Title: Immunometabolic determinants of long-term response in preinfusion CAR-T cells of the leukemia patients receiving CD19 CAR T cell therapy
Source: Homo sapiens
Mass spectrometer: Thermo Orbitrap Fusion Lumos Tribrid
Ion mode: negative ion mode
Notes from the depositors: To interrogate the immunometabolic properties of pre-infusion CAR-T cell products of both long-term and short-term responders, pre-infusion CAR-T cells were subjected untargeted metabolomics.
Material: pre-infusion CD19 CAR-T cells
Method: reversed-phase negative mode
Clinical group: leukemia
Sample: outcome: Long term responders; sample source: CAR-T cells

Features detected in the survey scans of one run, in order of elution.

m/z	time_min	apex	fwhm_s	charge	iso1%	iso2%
159.1030	6.79	1.1e5	3	-	-	-
176.9982	6.81	2.1e5	14	-	-	-
129.9760	6.82	6.4e4	190	-	-	-
202.1055	6.82	6.3e4	10	-	-	-
201.9987	6.82	4.9e4	9	-	-	-
216.9931	6.83	7.9e4	12	-	-	-
294.0657	6.83	6.3e4	3	-	-	-
160.8424	6.84	8.4e4	174	-	-	-
273.1711	6.84	6.8e4	3	-	-	-
357.0621	6.85	6.7e4	3	-	-	-
213.0152	6.86	1.4e5	6	-	-	-
239.1294	6.86	5.0e4	4	-	-	-
152.9972	6.87	2.6e5	11	-	-	-
202.0515	6.87	9.8e4	6	-	-	-
132.9909	6.89	8.3e4	15	-	-	-
808.3123	6.90	7.8e4	12	-	-	-
210.9826	6.90	5.8e4	60	-	-	-
202.0487	6.92	9.1e4	3	-	-	-
247.0200	6.92	5.0e4	54	-	-	-
202.0433	6.93	8.2e4	7	-	-	-
202.0568	6.94	2.1e5	5	-	-	-
245.0036	6.94	1.9e5	57	-	-	-
205.0087	6.94	1.6e5	42	-	-	-
250.9952	6.94	1.6e5	92	-	-	-
116.9960	6.94	1.4e5	61	-	-	-
224.9794	6.94	6.3e4	9	-	-	-
204.9886	6.95	2.7e5	34	-	-	-
224.9964	6.95	2.5e5	27	-	-	-
201.6846	6.95	1.4e5	6	-	-	-
514.2846	6.96	1.1e5	3	1	33	-
202.0385	6.97	7.7e4	12	-	-	-
202.1221	6.97	4.6e4	5	-	-	-
173.1187	6.99	8.8e4	6	-	-	-
225.0156	7.00	5.3e4	22	-	-	-
431.2291	7.02	7.2e4	4	-	-	-
195.0078	7.02	5.4e4	22	-	-	-
241.0106	7.03	1.8e5	89	-	-	-
201.6865	7.03	1.4e5	6	-	-	-
145.0085	7.03	1.0e5	5	-	-	-
209.0033	7.04	1.9e5	41	-	-	-
